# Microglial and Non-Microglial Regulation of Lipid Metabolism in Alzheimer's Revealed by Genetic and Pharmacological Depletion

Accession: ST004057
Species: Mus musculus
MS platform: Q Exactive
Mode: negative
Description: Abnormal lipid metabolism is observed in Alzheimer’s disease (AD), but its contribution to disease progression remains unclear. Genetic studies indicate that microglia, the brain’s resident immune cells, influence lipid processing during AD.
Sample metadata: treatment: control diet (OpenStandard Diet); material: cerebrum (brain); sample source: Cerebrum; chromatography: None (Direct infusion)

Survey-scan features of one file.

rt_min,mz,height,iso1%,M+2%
0.62,600.944,1.1e4,-,-
0.62,566.951,8.1e3,-,-
0.63,917.536,1.4e4,-,-
0.63,554.951,1.2e4,-,-
0.63,826.431,9.7e3,-,-
0.64,990.921,1.1e4,-,-
0.64,844.944,9.7e3,-,-
0.64,782.532,8.5e3,-,-
0.64,971.764,6.8e3,-,-
0.65,720.937,1.3e4,-,-
0.66,962.970,1.1e4,-,-
0.66,934.939,1.1e4,-,-
0.67,857.464,1.3e4,-,-
0.67,725.433,1.3e4,-,-
0.67,678.401,1.2e4,-,-
0.67,579.408,9.7e3,-,-
0.67,582.280,9.7e3,-,-
0.68,630.957,1.0e4,-,-
0.68,854.494,9.5e3,-,-
0.68,720.856,7.3e3,-,-
0.69,701.529,1.0e4,-,-
0.69,639.319,9.3e3,-,-
0.69,770.949,9.2e3,-,-
0.70,796.558,1.5e4,-,-
0.70,766.311,1.4e4,-,-
0.70,663.423,1.4e4,-,-
0.70,801.544,1.3e4,-,-
0.70,558.330,1.3e4,-,-
0.70,589.369,1.3e4,-,-
0.70,814.593,1.2e4,-,-
0.70,818.580,1.2e4,-,-
0.70,683.324,1.2e4,-,-
0.70,607.359,1.2e4,-,-
0.70,681.354,1.1e4,-,-
0.70,870.556,1.1e4,-,-
0.70,744.951,1.0e4,-,-
0.70,782.489,9.9e3,-,-
0.70,629.489,9.7e3,-,-
0.70,695.259,9.6e3,-,-
0.70,659.443,9.1e3,-,-
0.70,794.947,9.1e3,-,-
0.71,842.544,1.4e4,-,-
0.71,625.318,1.3e4,-,-
0.71,598.494,1.2e4,-,-
0.71,892.642,1.2e4,-,-
0.71,707.449,1.1e4,-,-
0.71,958.789,1.1e4,-,-
0.71,895.333,1.0e4,-,-
0.71,834.484,9.4e3,-,-
0.71,792.526,1.4e4,-,-
0.71,706.456,1.2e4,-,-
0.71,669.344,1.2e4,-,-
0.71,713.370,9.1e3,-,-
0.72,821.563,1.3e4,-,-
0.72,713.992,1.1e4,-,-
0.72,602.507,1.0e4,-,-
0.73,807.547,1.3e4,-,-
0.73,841.499,1.1e4,-,-
0.74,695.358,1.1e4,-,-
0.74,913.577,1.0e4,-,-
0.75,741.428,1.3e4,-,-
0.75,723.977,1.0e4,-,-
0.75,770.503,1.0e4,-,-
0.77,844.530,1.3e4,-,-
0.77,859.930,1.0e4,-,-
0.77,843.529,1.0e4,-,-
0.77,909.423,7.3e3,-,-
0.78,605.226,1.2e4,-,-
0.78,855.499,1.2e4,-,-
0.78,876.584,1.1e4,-,-
0.80,904.946,1.2e4,-,-
0.81,595.271,1.5e4,-,-
0.81,847.641,1.5e4,-,-
0.81,807.498,1.4e4,-,-
0.81,607.359,1.4e4,-,-
0.81,780.528,1.3e4,-,-
0.81,775.529,1.3e4,-,-
0.81,781.530,1.3e4,-,-
0.81,907.530,1.2e4,-,-
0.81,996.971,1.1e4,-,-
0.81,615.193,1.1e4,-,-
0.81,862.552,1.1e4,-,-
0.82,623.350,1.5e4,-,-
0.82,639.319,1.4e4,-,-
0.82,713.491,1.3e4,-,-
0.82,659.446,1.3e4,-,-
0.82,872.838,1.3e4,-,-
0.82,577.439,1.2e4,-,-
0.83,782.531,1.1e4,-,-
0.85,971.940,8.5e3,-,-
0.85,823.452,1.1e4,-,-
0.85,894.940,8.5e3,-,-
0.86,650.401,1.5e4,-,-
0.86,779.425,1.4e4,-,-
0.86,807.533,1.4e4,-,-
0.86,813.545,1.3e4,-,-
0.86,579.408,1.2e4,-,-
0.86,814.594,1.2e4,-,-
0.86,973.833,1.1e4,-,-
0.86,589.370,1.0e4,-,-
0.86,613.090,9.8e3,-,-
0.87,699.494,1.4e4,-,-
0.87,917.535,1.3e4,-,-
0.87,770.503,9.4e3,-,-
0.88,749.478,1.5e4,-,-
0.90,617.300,1.3e4,-,-
0.90,648.350,1.3e4,-,-
0.90,560.298,1.2e4,-,-
0.90,962.970,1.0e4,-,-
0.91,719.467,1.3e4,-,-
0.91,855.498,1.3e4,-,-
0.91,940.826,1.2e4,-,-
0.91,988.840,1.1e4,-,-
0.92,911.555,1.0e4,-,-
0.92,595.231,1.3e4,-,-
0.93,575.955,1.5e4,-,-
0.94,904.926,1.2e4,-,-
0.94,766.513,1.1e4,-,-
0.95,730.951,1.2e4,-,-
0.95,774.938,1.2e4,-,-
0.95,761.898,1.2e4,-,-
0.95,921.926,9.7e3,-,-
0.96,641.474,1.5e4,-,-
0.99,651.442,1.4e4,-,-
0.99,744.950,1.3e4,-,-
0.99,651.384,1.1e4,-,-
0.99,766.311,1.4e4,-,-
0.99,653.305,1.3e4,-,-
1.00,893.533,1.1e4,-,-
1.00,743.539,1.1e4,-,-
1.02,813.545,1.5e4,-,-
1.03,725.489,1.5e4,-,-
1.04,918.831,1.5e4,-,-
1.05,801.544,1.3e4,-,-
1.05,772.483,1.3e4,-,-
1.05,826.547,1.3e4,-,-
1.05,880.941,1.2e4,-,-
1.05,597.426,1.1e4,-,-
1.06,794.947,1.4e4,-,-
1.06,944.883,1.4e4,-,-
1.06,638.950,1.3e4,-,-
1.06,757.934,1.3e4,-,-
1.06,762.345,1.3e4,-,-
1.07,798.481,1.3e4,-,-
1.07,844.604,1.2e4,-,-
1.07,988.840,1.2e4,-,-
1.08,962.970,1.2e4,-,-
1.08,909.587,1.1e4,-,-
1.08,603.270,1.1e4,-,-
1.09,680.361,1.3e4,-,-
1.09,793.936,1.1e4,-,-
1.10,824.571,1.3e4,-,-
1.10,580.279,1.2e4,-,-
1.10,723.514,1.2e4,-,-
1.10,803.516,9.9e3,-,-
1.11,866.543,1.2e4,-,-
1.13,618.963,1.5e4,-,-
1.14,670.956,1.5e4,-,-
1.14,766.566,1.2e4,-,-
1.14,718.957,1.2e4,-,-
1.15,668.960,1.3e4,-,-
1.15,603.403,1.2e4,-,-
1.19,809.514,1.5e4,-,-
1.21,962.970,1.4e4,-,-
1.72,736.900,1.5e4,-,-
1.75,602.952,1.3e4,-,-
1.77,615.957,1.5e4,-,-
1.83,864.565,1.4e4,-,-
1.86,896.979,1.5e4,-,-
1.87,596.956,1.2e4,-,-
1.88,836.942,1.4e4,-,-
1.88,724.448,1.4e4,-,-
1.90,825.433,1.4e4,-,-
1.92,648.953,1.1e4,-,-
1.93,738.502,1.5e4,-,-
1.93,795.441,1.5e4,-,-
1.94,592.450,1.4e4,-,-
1.97,587.969,1.2e4,-,-
1.97,817.428,1.2e4,-,-
1.98,746.486,1.4e4,-,-
1.98,896.978,1.2e4,-,-
2.00,845.644,1.4e4,-,-
2.00,738.943,1.4e4,-,-
2.00,727.545,1.3e4,-,-
2.01,814.558,1.4e4,-,-
2.01,774.526,1.3e4,-,-
2.01,936.839,1.1e4,-,-
2.02,735.399,1.3e4,-,-
2.02,775.436,1.3e4,-,-
2.04,866.501,1.3e4,-,-
2.05,823.579,1.5e4,-,-
2.05,587.969,1.4e4,-,-
2.07,569.440,1.5e4,-,-
2.08,872.838,1.1e4,-,-
2.09,879.395,1.2e4,-,-
2.10,567.533,1.3e4,-,-
2.10,724.484,1.2e4,-,-
2.11,691.373,1.4e4,-,-
2.11,872.921,1.4e4,-,-
2.11,716.520,1.4e4,-,-
